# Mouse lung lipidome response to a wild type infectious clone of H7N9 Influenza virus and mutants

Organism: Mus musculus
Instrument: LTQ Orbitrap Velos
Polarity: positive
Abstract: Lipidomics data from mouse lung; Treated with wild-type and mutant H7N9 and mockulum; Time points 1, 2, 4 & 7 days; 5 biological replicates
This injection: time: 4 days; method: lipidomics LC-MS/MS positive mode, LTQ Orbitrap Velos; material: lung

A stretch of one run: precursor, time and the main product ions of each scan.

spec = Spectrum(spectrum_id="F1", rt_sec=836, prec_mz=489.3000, x=np.array([377.1786, 376.1757, 433.2414, 375.1713, 321.1141, 432.2386, 320.1127, 184.0730, 319.1098]), int=np.array([1000, 621, 281, 101, 79, 67, 63, 33, 31]))

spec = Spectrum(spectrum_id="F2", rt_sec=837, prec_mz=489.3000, x=np.array([433.2739, 432.3271, 377.1973, 376.2219, 431.4279, 434.1116]), int=np.array([1000, 310, 111, 63, 30, 28]))

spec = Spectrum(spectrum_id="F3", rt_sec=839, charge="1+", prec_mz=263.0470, x=np.array([245.1952, 207.1795, 183.0509, 161.1040, 203.1968, 123.0762, 205.1718, 185.8348, 235.0942, 181.1477, 149.1222, 88.1013, 159.0401, 234.1197, 246.2626]), int=np.array([1000, 185, 144, 141, 139, 131, 123, 82, 78, 76, 75, 59, 39, 36, 32]))

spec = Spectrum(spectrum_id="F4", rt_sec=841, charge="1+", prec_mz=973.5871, x=np.array([487.2992, 375.0920, 431.1815, 318.9950, 262.9924, 917.5220]), int=np.array([1000, 503, 424, 79, 36, 24]))

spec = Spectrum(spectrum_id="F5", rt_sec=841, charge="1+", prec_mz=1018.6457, x=np.array([532.3531, 531.2981, 878.4470, 853.6759, 1000.7339, 963.6157, 865.1038, 896.6467, 926.8035, 734.2640, 962.5546, 973.4619, 547.3007, 975.7064, 784.0785, 983.2311, 860.8746, 471.2611]), int=np.array([1000, 453, 96, 65, 63, 55, 54, 52, 46, 43, 43, 42, 41, 40, 39, 36, 34, 33]))

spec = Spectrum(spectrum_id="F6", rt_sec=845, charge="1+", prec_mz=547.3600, x=np.array([502.3152, 530.4021, 529.3720, 488.3361, 487.2596, 184.0772, 528.4274, 501.6942, 405.3799, 186.0565, 362.2598, 185.1158, 491.2807, 489.3140, 531.2916, 432.3095, 406.2947, 442.2878]), int=np.array([1000, 693, 635, 258, 238, 145, 143, 108, 71, 45, 41, 40, 34, 33, 32, 27, 27, 27]))

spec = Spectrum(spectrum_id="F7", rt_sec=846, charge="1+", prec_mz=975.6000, x=np.array([488.3346, 487.3242, 489.3359, 375.1959, 432.3010, 376.1821, 431.2809, 377.1741, 433.2800, 319.1550, 919.5483, 320.1317, 263.1006, 957.6876, 931.7970, 264.0427, 321.1412]), int=np.array([1000, 572, 503, 479, 449, 423, 295, 176, 153, 104, 76, 36, 29, 27, 24, 22, 20]))

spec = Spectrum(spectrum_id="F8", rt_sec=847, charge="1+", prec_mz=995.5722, x=np.array([509.3075, 939.6169, 883.6161, 510.1771]), int=np.array([1000, 253, 39, 35]))

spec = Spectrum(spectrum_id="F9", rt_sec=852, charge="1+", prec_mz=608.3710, x=np.array([590.3608, 548.4408, 591.4370, 549.1667, 545.4121, 552.4646, 472.3383, 563.3337, 267.3261, 547.3584, 507.3861, 262.0627, 553.2760, 534.3839, 505.2010, 531.1188, 535.3488, 477.3932]), int=np.array([1000, 544, 354, 312, 258, 229, 227, 206, 191, 185, 150, 143, 136, 117, 114, 110, 97, 93]))

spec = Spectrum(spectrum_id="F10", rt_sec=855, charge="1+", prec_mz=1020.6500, x=np.array([957.7142, 976.8607, 879.7051, 973.9790, 736.3452, 1002.7893, 985.0624, 966.1683, 847.8359, 748.3413, 586.5850, 829.0051, 648.5404, 928.7173, 775.3594, 581.4587, 984.3566, 825.0920]), int=np.array([1000, 634, 544, 526, 483, 399, 397, 383, 368, 365, 329, 327, 318, 300, 263, 246, 238, 212]))

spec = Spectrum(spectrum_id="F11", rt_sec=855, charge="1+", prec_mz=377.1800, x=np.array([321.1154, 265.0523, 377.1798, 264.0500, 320.1129, 135.0807, 263.0463, 240.2680, 117.0107, 319.1089]), int=np.array([1000, 608, 444, 428, 328, 104, 99, 42, 26, 21]))

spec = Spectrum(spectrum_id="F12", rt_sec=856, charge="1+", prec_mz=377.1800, x=np.array([321.0529, 320.0760, 359.1746, 319.1051, 261.1168, 321.9514, 360.1441, 265.0486, 332.2012, 317.2203, 341.2278, 151.0790, 308.1398, 314.3016, 335.1269, 331.2600]), int=np.array([1000, 391, 219, 93, 59, 59, 58, 44, 40, 37, 34, 31, 28, 27, 27, 26]))

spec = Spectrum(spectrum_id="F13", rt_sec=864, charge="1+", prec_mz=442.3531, x=np.array([239.2086, 397.2903, 383.3042, 144.9757, 245.2034, 221.1946, 424.3777, 263.3268, 379.3375, 271.1537, 425.3846, 365.3310, 270.2984, 281.2443, 123.0805, 137.0972, 125.1051, 151.1558]), int=np.array([1000, 998, 738, 483, 350, 302, 247, 247, 218, 209, 175, 159, 145, 124, 118, 106, 100, 89]))

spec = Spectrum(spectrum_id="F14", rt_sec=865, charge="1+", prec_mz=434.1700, x=np.array([223.0648, 98.9844, 281.0517, 299.0609, 377.0932, 225.0444, 149.0456, 158.9588, 282.3310]), int=np.array([1000, 719, 594, 454, 243, 239, 209, 165, 161]))

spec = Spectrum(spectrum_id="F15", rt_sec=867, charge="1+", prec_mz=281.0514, x=np.array([263.1771, 245.1894, 235.1188, 221.0965, 207.1399, 262.3194, 165.1358, 169.0921, 239.0994, 123.0739, 223.1873, 149.1449, 264.2665, 161.1275, 175.1251, 151.1722, 104.9842, 217.1689]), int=np.array([1000, 279, 172, 103, 60, 59, 56, 52, 52, 51, 43, 41, 40, 40, 40, 39, 35, 34]))

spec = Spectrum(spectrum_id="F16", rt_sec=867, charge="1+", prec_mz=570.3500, x=np.array([184.0733, 104.1071, 185.0770, 186.0778, 105.1105, 570.3453, 552.3355, 124.9998, 509.2040]), int=np.array([1000, 507, 332, 196, 155, 123, 98, 26, 26]))

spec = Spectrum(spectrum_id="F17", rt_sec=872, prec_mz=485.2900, x=np.array([467.2859, 359.1827, 422.4182, 440.2008, 299.2033, 476.8907, 429.0436, 468.3763, 291.3273, 227.1778, 373.2914, 425.1224, 194.9622, 253.2341, 133.0810, 286.2391, 449.3140, 271.2444]), int=np.array([1000, 610, 577, 576, 550, 454, 362, 297, 249, 217, 160, 137, 125, 122, 115, 112, 104, 103]))

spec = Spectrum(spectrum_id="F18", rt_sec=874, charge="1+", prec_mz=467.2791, x=np.array([449.2772, 450.2337, 435.2713, 389.2945, 422.4222, 313.3335, 431.3003, 407.1197, 411.1220, 433.2077, 184.0628, 409.1219, 404.4139, 243.1337, 349.1388, 377.2119, 379.4362]), int=np.array([1000, 205, 107, 101, 92, 66, 58, 57, 46, 44, 38, 38, 34, 25, 22, 21, 21]))

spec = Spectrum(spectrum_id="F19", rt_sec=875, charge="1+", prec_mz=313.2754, x=np.array([257.2682, 239.1784, 95.1177, 295.1982, 81.1106, 109.1092, 253.2025, 123.0700, 205.0425, 97.0573, 137.0996, 271.2990, 221.2430, 151.1621, 237.2471, 125.1519, 267.2989, 91.0875]), int=np.array([1000, 897, 451, 450, 419, 359, 311, 307, 294, 225, 199, 197, 175, 127, 125, 114, 102, 100]))

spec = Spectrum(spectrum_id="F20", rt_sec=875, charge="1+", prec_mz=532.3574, x=np.array([375.1729, 431.2354, 487.2979, 319.1100, 532.3557]), int=np.array([1000, 803, 284, 48, 46]))

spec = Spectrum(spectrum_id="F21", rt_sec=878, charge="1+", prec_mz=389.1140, x=np.array([371.2376, 333.1974, 344.1980, 329.2697, 326.3165, 148.9946, 297.0516, 331.4105, 269.2491, 332.3820, 372.3149, 335.3629, 347.0168, 361.0640, 271.1094, 279.1915, 181.0784, 353.3965]), int=np.array([1000, 576, 388, 279, 198, 173, 140, 131, 125, 122, 121, 112, 107, 107, 94, 94, 90, 73]))

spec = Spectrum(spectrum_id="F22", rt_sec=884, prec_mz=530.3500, x=np.array([485.3068, 467.2274, 449.2686, 512.3279, 359.1826, 438.2368, 313.2057, 407.3583, 487.2950, 486.1470, 291.2380, 170.0626]), int=np.array([1000, 778, 307, 95, 79, 71, 44, 38, 37, 22, 22, 22]))

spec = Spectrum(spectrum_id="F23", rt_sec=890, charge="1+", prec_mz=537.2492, x=np.array([300.0624, 299.0621, 149.0450, 282.0521, 281.0516, 416.0378, 184.0734, 360.0295, 345.9763, 415.0375, 167.0557, 150.0440, 344.9769, 223.0634, 221.0846, 342.0196, 359.0284, 185.0773]), int=np.array([1000, 913, 805, 742, 634, 618, 539, 240, 238, 222, 204, 175, 168, 140, 116, 108, 98, 80]))

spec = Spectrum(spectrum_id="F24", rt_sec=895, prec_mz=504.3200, x=np.array([487.3011, 363.2738, 486.2670, 361.2493, 362.3715, 459.1926, 488.2092]), int=np.array([1000, 574, 140, 135, 131, 33, 26]))

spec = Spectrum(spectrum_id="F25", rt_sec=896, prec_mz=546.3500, x=np.array([184.0734, 104.1072, 546.3456, 185.0770, 186.0778, 105.1105, 528.3351, 501.1372, 133.0861, 485.2054, 291.2330, 167.9798, 459.2503, 445.0768]), int=np.array([1000, 502, 418, 338, 232, 150, 132, 41, 40, 30, 29, 28, 26, 21]))

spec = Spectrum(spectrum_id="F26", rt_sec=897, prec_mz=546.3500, x=np.array([528.3996, 529.3851, 184.0141, 527.4301, 501.2301, 184.9828, 361.2743, 186.0046, 526.4263, 485.2589]), int=np.array([1000, 645, 193, 142, 86, 78, 49, 45, 40, 27]))

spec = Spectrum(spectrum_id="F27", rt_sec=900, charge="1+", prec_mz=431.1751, x=np.array([320.9188, 375.2354, 335.1756, 318.9375, 343.1229, 271.2254, 413.1112, 279.0770, 241.1797, 215.1366, 311.3737, 386.2379, 208.9391, 243.1403, 353.2285, 319.9175, 237.0914, 211.0477]), int=np.array([1000, 939, 632, 613, 241, 208, 157, 150, 103, 101, 96, 80, 75, 72, 68, 62, 59, 54]))

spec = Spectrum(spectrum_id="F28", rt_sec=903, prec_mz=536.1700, x=np.array([299.0621, 281.0515, 415.0370, 149.0450, 184.0734, 344.9764, 359.0290, 221.0845, 167.0555, 341.0182, 223.0637, 503.1077, 239.0951, 326.9662, 147.0652, 225.0434, 355.0693, 297.0825]), int=np.array([1000, 721, 562, 471, 312, 145, 144, 117, 103, 99, 95, 72, 57, 42, 24, 23, 23, 21]))

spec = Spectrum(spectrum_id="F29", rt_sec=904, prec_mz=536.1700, x=np.array([519.1280, 503.1249, 281.0458, 184.0076, 517.7487]), int=np.array([1000, 360, 234, 57, 22]))

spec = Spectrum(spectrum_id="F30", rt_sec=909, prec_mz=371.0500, x=np.array([195.0362, 116.9683, 329.0082, 355.0705, 310.9975, 285.0101, 268.9502, 371.0551, 353.0439, 159.0150, 118.9838, 192.8978]), int=np.array([1000, 146, 108, 102, 97, 89, 80, 58, 41, 25, 22, 21]))

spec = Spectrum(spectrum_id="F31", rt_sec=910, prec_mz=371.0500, x=np.array([355.0656, 328.9837, 259.1575, 353.1675, 195.0064, 355.7392, 241.0686, 146.9291, 129.0762, 311.0127, 295.0576]), int=np.array([1000, 224, 148, 78, 55, 49, 49, 47, 42, 35, 23]))

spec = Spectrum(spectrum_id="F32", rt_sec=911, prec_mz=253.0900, x=np.array([235.1297, 210.9865, 195.0437, 207.1407, 217.1236, 197.0831, 192.9992, 236.0953, 168.8938, 111.1003, 177.0967, 221.0988, 141.1416, 149.0806, 99.0560, 225.1055, 123.1369, 83.0985]), int=np.array([1000, 623, 336, 143, 139, 122, 102, 64, 59, 59, 53, 36, 36, 35, 34, 34, 32, 32]))

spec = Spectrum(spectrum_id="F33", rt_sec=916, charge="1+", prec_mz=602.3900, x=np.array([544.3555, 584.4360, 542.3682, 585.4998, 543.1854, 539.5848, 497.1946, 557.1514, 529.2481, 566.3021, 503.1851, 572.3856, 545.3952, 520.5532, 361.3587, 556.2247, 570.7108, 417.2728]), int=np.array([1000, 587, 276, 233, 161, 107, 100, 83, 78, 75, 69, 63, 63, 57, 55, 51, 51, 51]))

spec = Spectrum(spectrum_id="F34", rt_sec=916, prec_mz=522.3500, x=np.array([184.0735, 104.1072, 185.0772, 522.3461, 186.0779, 105.1105, 504.3364]), int=np.array([1000, 511, 378, 361, 251, 127, 107]))

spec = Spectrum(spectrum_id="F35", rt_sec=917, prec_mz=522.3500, x=np.array([504.3779, 503.4071, 184.0508, 185.0406, 502.3636, 186.0650, 505.4680]), int=np.array([1000, 477, 272, 112, 51, 49, 28]))

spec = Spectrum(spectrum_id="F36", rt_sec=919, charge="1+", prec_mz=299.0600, x=np.array([283.0058, 281.1976, 199.0848, 282.1771, 263.2128, 239.2081, 211.0878, 253.1798, 257.8992, 257.1521]), int=np.array([1000, 367, 77, 64, 53, 46, 34, 33, 28, 22]))

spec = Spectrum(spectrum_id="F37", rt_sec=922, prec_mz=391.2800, x=np.array([149.0234, 167.0341, 223.0522]), int=np.array([1000, 122, 35]))

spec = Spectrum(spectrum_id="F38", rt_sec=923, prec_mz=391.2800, x=np.array([148.9343, 279.0756, 113.0560, 166.9499, 260.9657, 373.2536, 334.9655, 374.2088, 346.3368, 331.0904, 333.2255]), int=np.array([1000, 918, 353, 247, 246, 108, 53, 42, 32, 24, 23]))

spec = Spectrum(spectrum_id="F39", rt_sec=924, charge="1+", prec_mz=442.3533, x=np.array([397.3275, 239.2072, 424.2531, 271.1399, 383.2867, 221.1794, 379.3307, 270.2535, 144.9646, 425.3156, 245.2674, 263.2628, 242.1848, 316.2304, 396.3268, 137.1781, 165.1741, 407.1217]), int=np.array([1000, 279, 192, 183, 183, 171, 126, 118, 101, 95, 93, 67, 58, 43, 43, 38, 34, 32]))

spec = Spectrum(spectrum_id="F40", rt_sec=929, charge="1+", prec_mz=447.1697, x=np.array([335.1227, 391.1209, 279.0825, 271.2162, 431.1079, 259.0077, 215.1209, 289.0663, 223.1067, 141.0971, 335.8008, 241.0732, 159.0412, 177.0598, 307.2699, 243.3022, 428.4499, 387.2446]), int=np.array([1000, 879, 213, 181, 163, 141, 119, 115, 108, 73, 66, 54, 46, 34, 34, 28, 23, 22]))

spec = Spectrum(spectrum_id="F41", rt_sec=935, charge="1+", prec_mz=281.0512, x=np.array([263.2197, 245.2060, 235.2245, 211.2253, 104.9835, 223.2301, 225.1490, 221.1489, 207.2100, 149.1893, 239.2443, 165.1236, 141.0783, 153.1801, 139.1365, 111.1376, 253.1771, 167.1284]), int=np.array([1000, 215, 167, 99, 68, 67, 50, 50, 43, 41, 40, 40, 34, 32, 31, 28, 28, 27]))

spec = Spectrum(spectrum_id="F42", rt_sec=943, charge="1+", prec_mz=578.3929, x=np.array([560.3980, 533.4013, 520.3944, 183.9996, 519.5756, 569.6860, 561.3462, 488.9133, 515.3651, 542.5569, 518.6092, 524.7733, 357.1936, 505.2950, 517.3081, 497.3932, 480.3279, 479.4520]), int=np.array([1000, 467, 370, 234, 224, 190, 189, 177, 163, 148, 145, 137, 136, 128, 128, 128, 125, 105]))

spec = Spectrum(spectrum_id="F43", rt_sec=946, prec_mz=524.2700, x=np.array([463.2827, 481.2691, 506.3452, 339.2859, 482.3073, 505.3499, 464.3076, 401.3846, 507.3035, 419.3253, 479.3796, 461.3154]), int=np.array([1000, 821, 509, 152, 65, 63, 57, 37, 37, 31, 30, 21]))

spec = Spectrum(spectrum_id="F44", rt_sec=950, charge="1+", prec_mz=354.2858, x=np.array([103.0534, 175.0193, 337.1861, 336.2033, 309.1716, 266.9865]), int=np.array([1000, 741, 420, 124, 49, 27]))

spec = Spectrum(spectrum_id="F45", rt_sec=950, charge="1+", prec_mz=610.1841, x=np.array([285.0098, 355.0701, 184.0733, 221.0844, 149.0449, 299.0621, 281.0515, 239.0951, 400.9844, 418.9960, 344.9765, 266.9989, 167.0554, 225.0434, 415.0376, 268.9792, 125.0002, 326.9661]), int=np.array([1000, 964, 661, 503, 460, 431, 292, 274, 266, 171, 144, 137, 116, 68, 56, 44, 44, 44]))

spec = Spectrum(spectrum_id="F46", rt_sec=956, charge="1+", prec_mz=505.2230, x=np.array([488.3531, 487.2795, 364.3412, 460.2849, 496.6646, 485.3750, 444.4647, 442.3811, 281.0865, 431.1203, 462.4416, 470.2616, 363.2551, 447.3067, 362.3759, 407.3108, 283.0817, 445.3609]), int=np.array([1000, 566, 81, 58, 49, 43, 36, 35, 32, 31, 31, 30, 29, 27, 27, 26, 25, 24]))

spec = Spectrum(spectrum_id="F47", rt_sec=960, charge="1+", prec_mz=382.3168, x=np.array([103.1203, 364.2537, 175.0627, 337.2724, 365.1942, 346.2579, 309.1526, 311.2847, 236.1703, 171.1242, 222.2300, 260.2734, 141.0857, 323.0927, 327.2036, 181.1022, 336.3990, 212.9579]), int=np.array([1000, 507, 410, 348, 171, 86, 50, 43, 38, 38, 34, 32, 32, 30, 30, 29, 29, 25]))

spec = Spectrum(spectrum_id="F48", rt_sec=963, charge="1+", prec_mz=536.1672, x=np.array([299.0621, 281.0514, 149.0450, 415.0372, 344.9767, 184.0734, 359.0288, 167.0555, 221.0845, 223.0635, 341.0180, 104.1071, 225.0431, 239.0949, 326.9661, 147.0658, 355.0711]), int=np.array([1000, 737, 603, 378, 274, 212, 145, 133, 124, 108, 90, 64, 56, 53, 52, 33, 21]))

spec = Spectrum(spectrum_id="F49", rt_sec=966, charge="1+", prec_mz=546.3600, x=np.array([528.3264, 184.0278, 529.3282, 361.3108, 485.2221, 441.3160, 501.2585]), int=np.array([1000, 958, 405, 83, 71, 47, 23]))

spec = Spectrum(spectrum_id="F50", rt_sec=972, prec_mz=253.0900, x=np.array([235.1658, 210.8834, 195.0420, 207.1411, 217.1082, 151.0766, 225.2376, 197.1288, 169.1147, 236.2157, 211.8369, 175.1435, 181.2090, 193.0618, 123.0960, 147.0334, 179.1796, 139.0439]), int=np.array([1000, 529, 427, 150, 132, 93, 80, 71, 59, 58, 56, 54, 42, 39, 38, 37, 36, 31]))

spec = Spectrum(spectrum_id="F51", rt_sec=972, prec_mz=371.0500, x=np.array([195.0361, 116.9682, 329.0078, 310.9973, 268.9502, 371.0551, 353.0437, 159.0151, 192.8978]), int=np.array([1000, 154, 118, 106, 83, 58, 39, 25, 23]))

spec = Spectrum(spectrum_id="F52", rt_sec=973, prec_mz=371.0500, x=np.array([328.9838, 259.1457, 354.9904, 353.1181, 194.9946, 241.0473, 147.0926, 129.0047, 295.0395, 311.0697, 353.8914, 325.3395, 313.0313, 352.1916, 326.2669, 328.3207, 310.1972, 237.0976]), int=np.array([1000, 762, 541, 425, 290, 282, 215, 211, 145, 145, 69, 67, 63, 63, 60, 45, 36, 35]))

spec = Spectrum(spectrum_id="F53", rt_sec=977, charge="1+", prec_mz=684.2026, x=np.array([359.0288, 341.0182, 355.0699, 221.0840, 429.0891, 149.0449, 225.0429, 285.0097, 239.0948, 299.0623, 184.0733, 400.9858, 281.0515, 418.9963, 167.0554, 223.0626, 100.1123, 475.0005]), int=np.array([1000, 632, 563, 289, 288, 279, 275, 217, 181, 157, 143, 131, 113, 52, 51, 46, 46, 41]))

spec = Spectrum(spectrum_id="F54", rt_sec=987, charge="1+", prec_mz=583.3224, x=np.array([565.3187, 341.3189, 538.1069, 520.4521, 547.3777, 525.3628, 566.4897, 564.3687, 524.5133, 372.1438, 437.3622, 427.3032, 511.4889, 467.4172, 423.2246, 478.4515, 556.1428, 421.3027]), int=np.array([1000, 288, 198, 79, 64, 53, 52, 48, 43, 33, 32, 31, 30, 29, 28, 26, 25, 25]))

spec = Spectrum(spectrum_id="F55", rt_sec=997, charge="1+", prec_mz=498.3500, x=np.array([184.0735, 185.0772, 186.0778, 104.1072, 480.3366, 498.3476]), int=np.array([1000, 378, 305, 53, 30, 22]))

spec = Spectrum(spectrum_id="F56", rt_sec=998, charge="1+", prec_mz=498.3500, x=np.array([480.3388, 183.9714, 184.9835, 186.0089, 481.2858, 478.3581, 443.0844, 453.2964, 435.3275]), int=np.array([1000, 672, 324, 262, 54, 52, 45, 37, 37]))

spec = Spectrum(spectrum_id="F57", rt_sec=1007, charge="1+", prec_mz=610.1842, x=np.array([355.0701, 285.0100, 221.0844, 184.0733, 299.0621, 149.0450, 281.0517, 239.0949, 400.9846, 415.0365, 418.9951, 344.9774, 266.9996, 167.0551, 225.0423, 268.9799]), int=np.array([1000, 369, 303, 236, 234, 182, 149, 139, 128, 97, 84, 55, 47, 37, 24, 20]))

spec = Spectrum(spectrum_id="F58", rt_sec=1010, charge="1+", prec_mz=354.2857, x=np.array([103.0724, 175.0828, 337.2552, 336.2630, 309.3221, 308.1956, 267.0526]), int=np.array([1000, 725, 400, 86, 73, 40, 29]))

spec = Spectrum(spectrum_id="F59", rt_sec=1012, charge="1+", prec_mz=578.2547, x=np.array([322.0051, 560.2671, 293.9958, 488.3308, 267.9855, 249.9568, 449.3040, 323.9402, 518.3767, 561.1042, 517.3538, 278.0430, 504.3104, 535.3371, 533.4123, 532.2793, 437.3433, 515.4437]), int=np.array([1000, 821, 111, 110, 108, 93, 76, 70, 62, 60, 54, 53, 43, 41, 38, 38, 37, 36]))

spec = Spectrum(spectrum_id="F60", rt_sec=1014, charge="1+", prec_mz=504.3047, x=np.array([363.3091, 487.3592, 486.3419, 364.0457]), int=np.array([1000, 213, 119, 28]))

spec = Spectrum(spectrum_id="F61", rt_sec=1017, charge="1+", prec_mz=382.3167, x=np.array([103.0499, 175.0373, 364.3759, 337.3196, 365.3781, 327.1294, 322.2155, 346.4105, 326.1756, 340.2268, 336.3456, 323.3858, 309.2731, 319.2447, 210.1359, 341.2483]), int=np.array([1000, 523, 347, 261, 115, 83, 60, 49, 34, 33, 32, 32, 31, 28, 21, 20]))

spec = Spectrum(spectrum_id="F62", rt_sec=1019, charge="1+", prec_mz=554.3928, x=np.array([509.3856, 537.5338, 536.3287, 496.3775, 491.4046, 413.3514, 229.2110, 327.2393, 494.3947, 498.3169, 375.3737, 284.0377, 473.4312, 455.0540, 445.4449, 437.4807, 365.2613, 493.7505]), int=np.array([1000, 456, 455, 377, 269, 206, 132, 106, 103, 97, 65, 65, 57, 50, 49, 44, 42, 38]))

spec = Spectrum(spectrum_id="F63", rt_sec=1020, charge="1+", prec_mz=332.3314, x=np.array([287.1290, 212.2408, 290.2021, 315.2892, 314.2346, 119.0310, 269.1893, 240.2778, 255.1131, 169.0961, 214.2368, 185.0330, 254.2829, 209.0899, 251.1859, 272.1157, 297.1993, 113.0743]), int=np.array([1000, 618, 610, 548, 421, 412, 350, 279, 168, 142, 118, 103, 95, 86, 80, 74, 73, 67]))

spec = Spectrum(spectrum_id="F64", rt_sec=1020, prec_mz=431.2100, x=np.array([431.2114, 98.9843, 225.0440, 225.0675, 161.0727, 95.0258, 208.9528, 140.9866, 337.1928, 311.2942, 210.9500, 361.0256, 161.0964, 281.1303, 149.0379, 343.0168]), int=np.array([1000, 719, 426, 197, 144, 142, 112, 68, 66, 45, 44, 43, 31, 27, 20, 18]))

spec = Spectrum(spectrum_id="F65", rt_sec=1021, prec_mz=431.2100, x=np.array([320.8759, 225.0432, 318.8972, 343.0634, 413.3525, 375.2304, 208.8904, 386.3207, 321.9186, 319.9679, 311.3836, 337.2492, 210.9451, 395.2221, 161.0439, 237.2320, 342.0352, 414.4580]), int=np.array([1000, 486, 448, 270, 206, 135, 92, 79, 73, 72, 70, 63, 59, 41, 38, 37, 32, 32]))

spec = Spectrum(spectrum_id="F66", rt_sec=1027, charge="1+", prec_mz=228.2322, x=np.array([210.1356, 211.2321, 192.1975, 183.2085, 88.1242, 182.1995, 186.1285, 175.1628, 158.1502, 112.0948, 169.0263, 172.1242, 193.1262, 98.1101, 155.1292, 186.9625, 200.1310, 128.1029]), int=np.array([1000, 689, 302, 192, 160, 146, 122, 111, 85, 83, 77, 77, 73, 61, 56, 50, 42, 41]))

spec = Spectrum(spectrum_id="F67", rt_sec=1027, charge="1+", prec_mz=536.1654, x=np.array([299.0621, 281.0515, 149.0450, 415.0371, 344.9766, 359.0291, 167.0555, 221.0843, 223.0638, 341.0181, 239.0952, 326.9660, 195.0030, 184.0732, 225.0428, 147.0656, 341.3059, 503.1067]), int=np.array([1000, 755, 578, 462, 232, 153, 136, 131, 105, 101, 63, 63, 48, 37, 34, 33, 27, 24]))

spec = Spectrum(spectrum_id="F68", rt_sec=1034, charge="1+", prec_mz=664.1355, x=np.array([647.4453, 608.4774, 646.4940, 523.4673, 645.5883, 628.5156, 607.6022, 617.6866, 621.4974, 566.4462, 629.5452, 184.0403, 534.2080, 606.3057, 494.9945, 552.3978, 518.3612, 469.3201]), int=np.array([1000, 710, 638, 362, 273, 263, 247, 236, 221, 214, 171, 165, 161, 152, 140, 130, 121, 117]))

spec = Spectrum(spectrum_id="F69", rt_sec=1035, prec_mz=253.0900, x=np.array([235.2057, 210.9761, 195.0421, 217.1970, 193.1313, 207.2428, 197.1041, 165.1475, 225.1355, 175.0509, 125.1008, 177.1827, 123.1147, 236.0211, 139.0656, 141.0763, 211.7854, 208.2117]), int=np.array([1000, 544, 510, 247, 155, 145, 85, 76, 74, 63, 58, 47, 47, 42, 35, 33, 31, 29]))

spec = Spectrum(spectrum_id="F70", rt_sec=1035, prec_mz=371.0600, x=np.array([195.0360, 116.9681, 329.0076, 310.9970, 268.9499, 371.0548, 353.0439, 159.0150, 118.9838, 192.8977]), int=np.array([1000, 145, 118, 101, 80, 54, 41, 27, 23, 20]))

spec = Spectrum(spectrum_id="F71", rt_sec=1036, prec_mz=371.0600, x=np.array([328.9410, 259.1207, 355.0353, 353.1368, 241.0384, 129.0689, 146.9871, 194.9986, 326.1622, 294.9939, 354.2108, 311.0705, 352.3223, 312.9143, 252.9746, 268.1175, 111.0595, 329.9216]), int=np.array([1000, 761, 519, 372, 280, 272, 222, 208, 102, 87, 81, 77, 62, 49, 48, 43, 41, 41]))

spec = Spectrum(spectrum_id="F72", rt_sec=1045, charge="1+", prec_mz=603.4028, x=np.array([545.3552, 518.3882, 585.3798, 544.3002, 265.2720, 543.3556, 267.2809, 462.3752, 263.2076, 586.4281, 319.2778]), int=np.array([1000, 140, 119, 69, 48, 35, 28, 27, 25, 24, 22]))

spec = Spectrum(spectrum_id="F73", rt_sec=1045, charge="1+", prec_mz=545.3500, x=np.array([184.0733, 104.1072, 185.0771, 545.3453, 105.1105, 527.3332, 146.9826, 486.2639, 438.7315, 182.0862, 189.9836, 238.7855, 204.9105, 253.2410, 99.8900, 370.6720, 122.1156]), int=np.array([1000, 350, 157, 122, 84, 82, 63, 50, 36, 36, 35, 35, 35, 34, 33, 33, 26]))

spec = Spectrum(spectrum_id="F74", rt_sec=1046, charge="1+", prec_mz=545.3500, x=np.array([528.3829, 527.4557, 486.3203, 184.0757, 482.2719, 500.2200, 485.4457, 487.4048, 441.3508, 523.2936, 464.4167, 255.0277, 185.1318, 200.0531, 268.0413, 342.3183, 463.3813, 459.2995]), int=np.array([1000, 853, 366, 283, 180, 172, 172, 150, 73, 72, 60, 43, 40, 39, 38, 37, 36, 33]))
